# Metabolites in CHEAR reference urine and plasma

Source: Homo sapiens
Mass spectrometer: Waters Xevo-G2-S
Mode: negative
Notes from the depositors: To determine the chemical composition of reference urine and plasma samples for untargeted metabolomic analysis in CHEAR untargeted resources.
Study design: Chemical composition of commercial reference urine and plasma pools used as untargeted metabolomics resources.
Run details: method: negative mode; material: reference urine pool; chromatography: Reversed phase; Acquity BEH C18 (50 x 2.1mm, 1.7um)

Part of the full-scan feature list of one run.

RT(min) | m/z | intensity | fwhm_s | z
6.48 | 562.686 | 4.0e3 | 26 | -
6.48 | 232.864 | 3.5e3 | 16 | -
6.49 | 414.805 | 1.1e4 | 14 | -
6.49 | 520.685 | 5.2e3 | 13 | -
6.49 | 754.197 | 4.6e3 | 6 | -
6.49 | 618.664 | 4.1e3 | 30 | -
6.49 | 1051.344 | 4.0e3 | 8 | -
6.51 | 198.884 | 9.0e3 | 23 | -
6.51 | 294.855 | 7.3e3 | 11 | -
6.51 | 410.801 | 3.5e3 | 9 | -
6.51 | 520.673 | 3.3e3 | 23 | -
6.53 | 757.016 | 3.7e3 | 6 | -
6.55 | 637.090 | 2.5e4 | 4 | -
6.55 | 605.147 | 8.4e3 | 4 | -
6.55 | 833.035 | 7.5e3 | 5 | -
6.55 | 553.176 | 6.7e3 | 4 | -
6.55 | 348.813 | 3.9e3 | 11 | -
6.57 | 735.061 | 2.5e4 | 7 | -
6.57 | 259.022 | 3.5e3 | 13 | -
6.58 | 298.997 | 3.3e3 | 9 | -
6.60 | 194.890 | 7.9e3 | 16 | -
6.62 | 500.671 | 8.8e3 | 8 | -
6.62 | 296.820 | 8.5e3 | 20 | -
6.62 | 238.897 | 5.5e3 | 20 | -
6.62 | 346.775 | 5.3e3 | 13 | -
6.62 | 246.853 | 4.7e3 | 9 | -
6.62 | 338.992 | 4.5e3 | 19 | -
6.62 | 170.889 | 4.2e3 | 36 | -
6.62 | 340.821 | 4.1e3 | 19 | -
6.62 | 416.767 | 4.0e3 | 5 | -
6.63 | 342.817 | 2.4e4 | 20 | 1
6.63 | 186.857 | 1.4e4 | 23 | -
6.63 | 350.774 | 8.9e3 | 12 | -
6.63 | 218.892 | 7.5e3 | 12 | -
6.63 | 336.860 | 7.4e3 | 26 | -
6.63 | 150.900 | 6.6e3 | 27 | -
6.63 | 596.691 | 5.9e3 | 8 | -
6.63 | 402.739 | 5.0e3 | 9 | -
6.63 | 342.911 | 3.9e3 | 11 | -
6.63 | 332.791 | 3.8e3 | 7 | -
6.63 | 238.903 | 3.4e3 | 16 | -
6.63 | 496.726 | 3.2e3 | 8 | -
6.65 | 400.744 | 2.3e4 | 14 | -
6.65 | 276.852 | 2.3e4 | 22 | -
6.65 | 168.890 | 1.7e4 | 26 | -
6.65 | 394.788 | 1.5e4 | 20 | -
6.65 | 230.846 | 1.0e4 | 21 | -
6.65 | 298.826 | 8.9e3 | 23 | -
6.65 | 494.702 | 8.3e3 | 12 | -
6.65 | 294.868 | 7.7e3 | 5 | -
6.65 | 344.822 | 7.2e3 | 12 | -
6.65 | 188.855 | 6.1e3 | 25 | -
6.65 | 246.857 | 5.2e3 | 21 | -
6.65 | 300.826 | 4.4e3 | 7 | -
6.65 | 440.879 | 4.0e3 | 9 | -
6.65 | 382.733 | 3.9e3 | 10 | -
6.65 | 250.995 | 3.3e3 | 21 | -
6.67 | 498.716 | 2.0e4 | 7 | -
6.67 | 552.633 | 1.0e4 | 7 | -
6.67 | 270.831 | 1.0e4 | 18 | -
6.67 | 216.908 | 9.6e3 | 6 | -
6.67 | 170.833 | 7.3e3 | 11 | -
6.67 | 172.831 | 6.0e3 | 11 | -
6.67 | 500.715 | 5.6e3 | 7 | -
6.67 | 196.925 | 5.5e3 | 10 | -
6.67 | 243.848 | 5.2e3 | 9 | -
6.67 | 168.836 | 4.6e3 | 11 | -
6.67 | 156.891 | 4.4e3 | 23 | -
6.67 | 520.703 | 4.0e3 | 9 | -
6.67 | 672.592 | 4.0e3 | 10 | -
6.68 | 1098.337 | 7.4e3 | 7 | -
6.68 | 254.984 | 6.8e3 | 16 | -
6.68 | 650.595 | 5.4e3 | 7 | -
6.68 | 356.996 | 4.5e3 | 14 | -
6.68 | 242.987 | 3.4e3 | 22 | -
6.68 | 444.815 | 3.2e3 | 10 | -
6.70 | 1096.330 | 3.0e4 | 7 | -
6.70 | 195.890 | 5.1e3 | 6 | -
6.70 | 237.891 | 4.0e3 | 7 | -
6.70 | 753.200 | 3.2e3 | 17 | -
6.72 | 412.769 | 6.7e3 | 4 | -
6.72 | 1097.351 | 4.6e3 | 6 | -
6.72 | 259.016 | 3.8e3 | 16 | -
6.72 | 998.345 | 3.5e3 | 5 | -
6.73 | 484.697 | 6.1e3 | 41 | -
6.75 | 164.928 | 1.7e4 | 28 | -
6.75 | 282.856 | 1.3e4 | 29 | -
6.77 | 130.966 | 2.7e4 | 27 | -
6.77 | 456.803 | 1.5e4 | 25 | -
6.77 | 598.676 | 6.1e3 | 4 | -
6.77 | 328.842 | 5.2e3 | 7 | -
6.77 | 442.817 | 4.9e3 | 5 | -
6.77 | 276.896 | 4.4e3 | 28 | -
6.77 | 614.661 | 4.2e3 | 13 | -
6.77 | 464.751 | 3.6e3 | 8 | -
6.77 | 458.804 | 3.2e3 | 11 | -
6.77 | 582.729 | 3.2e3 | 6 | -
6.79 | 446.790 | 3.2e4 | 19 | -
6.79 | 440.831 | 2.4e4 | 20 | -
6.79 | 462.763 | 2.2e4 | 28 | -
6.79 | 452.747 | 1.7e4 | 25 | -
6.79 | 320.887 | 1.4e4 | 29 | -
6.79 | 434.872 | 1.3e4 | 18 | -
6.79 | 582.706 | 1.0e4 | 9 | -
6.79 | 570.790 | 9.1e3 | 13 | -
6.79 | 592.719 | 7.3e3 | 13 | -
6.79 | 450.846 | 7.3e3 | 18 | -
6.79 | 396.796 | 7.2e3 | 31 | -
6.79 | 318.824 | 6.4e3 | 30 | -
6.79 | 400.791 | 5.8e3 | 8 | -
6.79 | 83.025 | 5.2e3 | 92 | -
6.79 | 184.905 | 4.9e3 | 28 | -
6.79 | 448.789 | 4.6e3 | 19 | -
6.79 | 546.733 | 4.3e3 | 7 | -
6.79 | 172.868 | 3.7e3 | 19 | -
6.79 | 712.664 | 3.6e3 | 9 | -
6.79 | 358.812 | 3.6e3 | 16 | -
6.79 | 550.739 | 3.3e3 | 9 | -
6.79 | 676.663 | 3.2e3 | 10 | -
6.79 | 416.796 | 3.2e3 | 19 | -
6.80 | 208.917 | 2.7e4 | 30 | -
6.80 | 146.961 | 1.5e4 | 27 | -
6.80 | 468.722 | 1.1e4 | 33 | -
6.80 | 598.693 | 7.6e3 | 13 | -
6.80 | 586.760 | 6.8e3 | 6 | -
6.80 | 152.919 | 5.7e3 | 28 | -
6.80 | 384.818 | 5.6e3 | 5 | -
6.80 | 300.853 | 5.5e3 | 8 | -
6.80 | 660.709 | 5.0e3 | 11 | -
6.80 | 170.871 | 5.0e3 | 17 | -
6.80 | 464.763 | 5.0e3 | 25 | -
6.80 | 136.924 | 4.1e3 | 24 | -
6.80 | 550.706 | 3.7e3 | 10 | -
6.80 | 361.790 | 3.6e3 | 7 | -
6.80 | 128.878 | 3.6e3 | 13 | -
6.80 | 416.764 | 3.2e3 | 10 | -
6.80 | 378.865 | 3.2e3 | 8 | -
6.80 | 564.729 | 3.2e3 | 9 | -
6.80 | 426.779 | 3.2e3 | 10 | -
6.80 | 618.651 | 3.2e3 | 10 | -
6.82 | 576.748 | 1.3e4 | 13 | -
6.82 | 300.839 | 6.1e3 | 12 | -
6.82 | 248.903 | 5.7e3 | 32 | -
6.82 | 540.760 | 3.7e3 | 17 | -
6.82 | 300.993 | 3.4e3 | 47 | -
6.82 | 514.783 | 3.3e3 | 7 | -
6.84 | 498.758 | 1.1e4 | 11 | -
6.84 | 378.817 | 1.0e4 | 35 | -
6.84 | 514.735 | 9.6e3 | 25 | -
6.84 | 344.832 | 9.4e3 | 30 | -
6.84 | 430.777 | 8.0e3 | 14 | -
6.84 | 251.851 | 4.4e3 | 14 | -
6.84 | 1076.366 | 4.4e3 | 6 | -
6.84 | 294.893 | 4.0e3 | 12 | -
6.84 | 580.804 | 3.8e3 | 8 | -
6.84 | 410.808 | 3.7e3 | 11 | -
6.86 | 414.806 | 2.5e4 | 23 | -
6.86 | 232.876 | 2.5e4 | 38 | -
6.86 | 466.768 | 1.4e4 | 10 | -
6.86 | 504.717 | 7.6e3 | 31 | -
6.86 | 326.936 | 4.7e3 | 32 | -
6.86 | 210.931 | 4.6e3 | 25 | -
6.86 | 254.854 | 4.0e3 | 5 | -
6.86 | 728.640 | 3.6e3 | 5 | -
6.86 | 322.852 | 3.3e3 | 8 | -
6.88 | 436.773 | 6.0e3 | 10 | -
6.88 | 327.803 | 4.0e3 | 10 | -
6.88 | 608.690 | 3.6e3 | 5 | -
6.89 | 319.810 | 5.2e3 | 12 | -
6.89 | 328.845 | 5.0e3 | 5 | -
6.91 | 326.943 | 3.6e3 | 9 | -
6.93 | 478.734 | 8.4e3 | 11 | -
6.93 | 182.923 | 6.0e3 | 17 | -
6.93 | 430.796 | 5.0e3 | 22 | -
6.93 | 346.839 | 4.2e3 | 12 | -
6.93 | 566.702 | 4.1e3 | 24 | -
6.94 | 504.705 | 4.9e3 | 7 | -
6.94 | 442.811 | 3.5e3 | 12 | -
6.96 | 520.691 | 5.9e3 | 10 | -
6.96 | 386.770 | 4.2e3 | 18 | -
6.96 | 282.875 | 3.4e3 | 6 | -
6.96 | 341.004 | 3.2e3 | 9 | -
6.98 | 368.793 | 1.3e4 | 37 | -
6.98 | 327.795 | 4.4e3 | 11 | -
6.98 | 550.717 | 4.1e3 | 14 | -
6.99 | 592.729 | 3.8e3 | 12 | -
6.99 | 602.707 | 3.4e3 | 11 | -
7.01 | 342.814 | 5.4e3 | 9 | -
7.01 | 170.886 | 3.9e3 | 24 | -
7.01 | 376.780 | 3.5e3 | 13 | -
7.01 | 416.803 | 3.2e3 | 14 | -
7.01 | 536.709 | 3.1e3 | 10 | -
7.03 | 342.819 | 5.3e3 | 16 | -
7.03 | 352.828 | 4.8e3 | 10 | -
7.03 | 314.872 | 3.8e3 | 5 | -
7.03 | 410.806 | 3.5e3 | 9 | -
7.03 | 416.764 | 3.2e3 | 11 | -
7.04 | 348.783 | 4.9e3 | 12 | -
7.04 | 424.909 | 4.0e3 | 24 | -
7.06 | 254.856 | 4.6e3 | 65 | -
7.06 | 464.754 | 3.2e3 | 10 | -
7.08 | 400.792 | 5.8e3 | 18 | -
7.08 | 386.762 | 4.9e3 | 14 | -
7.08 | 753.212 | 3.5e3 | 26 | -
7.08 | 602.696 | 3.3e3 | 14 | -
7.08 | 370.791 | 3.2e3 | 6 | -
7.09 | 312.847 | 2.1e4 | 45 | -
7.11 | 466.764 | 1.2e4 | 11 | -
7.11 | 482.743 | 1.1e4 | 31 | -
7.11 | 198.885 | 4.9e3 | 40 | -
7.11 | 436.784 | 3.5e3 | 7 | -
7.11 | 470.725 | 3.3e3 | 8 | -
7.13 | 334.800 | 8.3e3 | 40 | -
7.13 | 280.879 | 7.5e3 | 16 | -
7.13 | 478.736 | 7.0e3 | 9 | -
7.13 | 294.851 | 5.0e3 | 6 | -
7.13 | 158.931 | 3.2e3 | 12 | -
7.15 | 384.766 | 1.5e4 | 47 | -
7.15 | 106.041 | 6.6e3 | 4 | -
7.15 | 412.771 | 6.2e3 | 32 | -
7.15 | 564.750 | 5.3e3 | 10 | -
7.15 | 450.785 | 3.9e3 | 13 | -
7.15 | 520.702 | 3.2e3 | 6 | -
7.17 | 753.199 | 4.8e3 | 14 | -
7.17 | 237.891 | 3.7e3 | 21 | -
7.17 | 428.827 | 3.6e3 | 35 | -
7.18 | 466.779 | 7.3e3 | 9 | -
7.18 | 198.881 | 4.2e3 | 8 | -
7.18 | 504.707 | 4.0e3 | 14 | -
7.18 | 753.182 | 3.7e3 | 19 | -
7.20 | 300.865 | 3.8e3 | 18 | -
7.22 | 194.892 | 3.6e3 | 18 | -
7.24 | 618.658 | 3.9e3 | 22 | -
7.25 | 520.689 | 4.4e3 | 11 | -
7.25 | 318.986 | 3.3e3 | 10 | -
7.27 | 358.994 | 3.7e3 | 18 | -
7.27 | 322.848 | 3.2e3 | 14 | -
7.29 | 580.713 | 5.6e3 | 10 | -
7.29 | 478.738 | 5.4e3 | 8 | -
7.29 | 624.679 | 3.5e3 | 5 | -
7.30 | 332.847 | 7.1e3 | 14 | -
7.30 | 1151.383 | 6.0e3 | 5 | -
7.30 | 1197.365 | 4.6e3 | 6 | -
7.32 | 182.911 | 6.5e3 | 7 | -
7.32 | 352.831 | 4.9e3 | 9 | -
7.32 | 430.790 | 4.5e3 | 17 | -
7.32 | 488.744 | 3.7e3 | 5 | -
7.35 | 826.277 | 3.2e3 | 7 | -
7.37 | 875.056 | 1.4e4 | 5 | -
7.37 | 348.778 | 6.4e3 | 7 | -
7.37 | 973.028 | 5.6e3 | 6 | -
7.39 | 777.079 | 2.1e4 | 4 | -
7.39 | 821.130 | 2.0e4 | 4 | -
7.39 | 228.986 | 3.5e3 | 9 | -
7.39 | 877.013 | 3.4e3 | 4 | -
7.40 | 725.127 | 8.2e3 | 5 | -
7.42 | 200.939 | 3.4e3 | 11 | -
7.42 | 618.669 | 3.3e3 | 21 | -
7.44 | 284.995 | 4.0e3 | 7 | -
7.44 | 322.995 | 3.6e3 | 23 | -
7.44 | 274.991 | 3.6e3 | 12 | -
7.46 | 400.741 | 5.6e3 | 26 | -
7.46 | 342.817 | 5.3e3 | 22 | -
7.46 | 230.847 | 4.7e3 | 65 | -
7.46 | 308.999 | 4.3e3 | 18 | -
7.46 | 316.828 | 3.7e3 | 7 | -
7.46 | 252.846 | 3.3e3 | 13 | -
7.46 | 341.901 | 3.3e3 | 4 | -
7.46 | 240.991 | 3.2e3 | 40 | -
7.48 | 341.007 | 3.9e3 | 21 | -
7.48 | 381.007 | 3.3e3 | 10 | -
7.48 | 386.994 | 3.3e3 | 15 | -
7.48 | 342.908 | 3.2e3 | 7 | -
7.48 | 316.984 | 3.2e3 | 11 | -
7.49 | 350.819 | 4.6e3 | 10 | -
7.49 | 168.989 | 4.5e3 | 73 | -
7.49 | 580.720 | 4.2e3 | 11 | -
7.49 | 283.002 | 3.6e3 | 10 | -
7.49 | 423.006 | 3.5e3 | 9 | -
7.49 | 342.987 | 3.2e3 | 11 | -
7.51 | 250.850 | 9.3e3 | 54 | -
7.51 | 294.858 | 7.8e3 | 9 | -
7.51 | 328.821 | 4.5e3 | 16 | -
7.51 | 218.988 | 4.1e3 | 40 | -
7.51 | 250.996 | 3.8e3 | 54 | -
7.51 | 336.879 | 3.3e3 | 12 | -
7.53 | 753.199 | 5.7e3 | 26 | -
7.53 | 332.839 | 4.6e3 | 11 | -
7.53 | 268.983 | 3.4e3 | 6 | -
7.54 | 192.023 | 9.2e3 | 48 | -
7.54 | 498.717 | 8.3e3 | 28 | -
7.54 | 348.772 | 6.1e3 | 8 | -
7.54 | 182.923 | 5.4e3 | 27 | -
7.54 | 220.986 | 3.9e3 | 14 | -
7.54 | 194.893 | 3.7e3 | 5 | -
7.54 | 226.998 | 3.6e3 | 9 | -
7.54 | 278.988 | 3.4e3 | 25 | -
7.56 | 224.997 | 3.7e3 | 46 | -
7.56 | 595.007 | 3.4e3 | 7 | -
7.58 | 173.009 | 9.9e3 | 46 | -
7.58 | 414.843 | 6.3e3 | 11 | -
7.58 | 260.992 | 5.2e3 | 4 | -
7.58 | 596.692 | 4.5e3 | 10 | -
7.58 | 444.805 | 4.1e3 | 13 | -
7.58 | 316.877 | 3.5e3 | 12 | -
7.58 | 295.001 | 3.3e3 | 36 | -
7.59 | 348.774 | 6.7e3 | 26 | -
7.59 | 97.960 | 6.5e3 | 63 | -
7.59 | 368.801 | 6.3e3 | 18 | -
7.61 | 390.992 | 4.5e3 | 7 | -
7.61 | 197.890 | 4.3e3 | 27 | -
7.61 | 352.830 | 3.9e3 | 12 | -
7.61 | 292.986 | 3.4e3 | 38 | -
7.63 | 237.890 | 6.6e3 | 45 | -
7.63 | 135.971 | 5.9e3 | 52 | -
7.63 | 454.997 | 3.5e3 | 20 | -
7.63 | 448.994 | 3.2e3 | 18 | -
7.65 | 116.928 | 7.2e3 | 80 | -
7.65 | 270.831 | 7.2e3 | 62 | -
7.65 | 338.989 | 4.7e3 | 30 | -
7.65 | 129.019 | 4.6e3 | 46 | -
7.65 | 566.738 | 4.2e3 | 22 | -
7.66 | 348.817 | 9.7e3 | 25 | -
7.66 | 344.821 | 3.6e3 | 17 | -
7.66 | 304.983 | 3.5e3 | 19 | -
7.66 | 220.983 | 3.5e3 | 8 | -
7.66 | 302.991 | 3.5e3 | 38 | -
7.66 | 348.996 | 3.4e3 | 8 | -
7.66 | 374.985 | 3.2e3 | 9 | -
7.68 | 243.848 | 9.5e3 | 21 | -
7.68 | 294.859 | 6.7e3 | 16 | -
7.68 | 466.770 | 5.3e3 | 26 | -
7.68 | 288.988 | 5.0e3 | 21 | -
7.68 | 242.987 | 5.0e3 | 65 | -
7.68 | 368.990 | 4.2e3 | 8 | -
7.68 | 296.996 | 4.0e3 | 37 | -
7.68 | 394.792 | 3.6e3 | 18 | -
7.68 | 247.001 | 3.5e3 | 21 | -
7.68 | 190.997 | 3.4e3 | 24 | -
7.68 | 298.996 | 3.4e3 | 21 | -
7.68 | 338.835 | 3.2e3 | 18 | -
7.70 | 390.793 | 5.0e3 | 11 | -
7.70 | 596.695 | 4.1e3 | 12 | -
7.70 | 350.993 | 3.7e3 | 10 | -
7.70 | 248.999 | 3.6e3 | 24 | -
7.71 | 216.910 | 1.4e4 | 46 | -
7.71 | 316.862 | 7.8e3 | 19 | -
7.71 | 193.899 | 6.9e3 | 59 | -
7.71 | 198.883 | 4.4e3 | 25 | -
7.71 | 226.995 | 4.3e3 | 21 | -
7.71 | 354.990 | 4.0e3 | 11 | -
7.73 | 210.915 | 6.9e3 | 43 | -
7.73 | 300.992 | 4.7e3 | 30 | -
7.73 | 286.992 | 4.1e3 | 42 | -
7.73 | 291.007 | 3.2e3 | 6 | -
7.75 | 87.009 | 3.7e3 | 55 | -
7.75 | 326.991 | 3.7e3 | 7 | -
7.75 | 434.992 | 3.6e3 | 11 | -
7.75 | 332.987 | 3.4e3 | 7 | -
7.77 | 176.936 | 4.9e3 | 55 | -
7.77 | 380.994 | 3.5e3 | 18 | -
7.79 | 254.983 | 1.3e4 | 45 | -
7.79 | 341.004 | 4.1e3 | 17 | -
7.79 | 170.988 | 3.6e3 | 59 | -
7.79 | 246.998 | 3.6e3 | 8 | -
7.79 | 317.004 | 3.3e3 | 12 | -
7.79 | 350.828 | 3.3e3 | 18 | -
7.80 | 361.433 | 5.4e3 | 51 | -
7.80 | 753.210 | 4.4e3 | 14 | -
7.80 | 336.884 | 3.9e3 | 24 | -
7.80 | 418.995 | 3.6e3 | 13 | -
7.80 | 452.985 | 3.3e3 | 14 | -
7.82 | 391.006 | 3.5e3 | 29 | -
7.82 | 302.988 | 3.3e3 | 8 | -
7.82 | 499.005 | 3.2e3 | 17 | -
7.84 | 1110.362 | 5.9e3 | 8 | -
7.84 | 228.987 | 3.7e3 | 12 | -
7.84 | 470.990 | 3.3e3 | 12 | -
7.85 | 787.241 | 2.8e4 | 6 | -
7.85 | 1110.391 | 1.0e4 | 5 | 2
7.85 | 1159.374 | 9.0e3 | 6 | 2
7.85 | 1110.910 | 7.1e3 | 4 | 2
7.85 | 1159.895 | 6.4e3 | 9 | -
7.85 | 360.996 | 4.3e3 | 14 | -
7.87 | 414.846 | 7.5e3 | 9 | -
7.87 | 336.879 | 4.8e3 | 9 | -
7.87 | 179.883 | 4.4e3 | 49 | -
7.87 | 416.999 | 4.1e3 | 13 | -
7.87 | 341.902 | 4.1e3 | 32 | -
7.87 | 455.017 | 4.0e3 | 9 | -
7.87 | 350.822 | 3.9e3 | 6 | -
7.87 | 316.985 | 3.8e3 | 11 | -
7.87 | 275.000 | 3.7e3 | 9 | -
7.87 | 566.724 | 3.6e3 | 16 | -
7.89 | 243.849 | 9.0e3 | 14 | -
7.89 | 336.864 | 6.7e3 | 11 | -
7.89 | 288.991 | 5.5e3 | 10 | -
7.89 | 312.950 | 4.7e3 | 12 | -
7.90 | 196.924 | 1.2e4 | 43 | -
7.90 | 264.904 | 4.4e3 | 21 | -
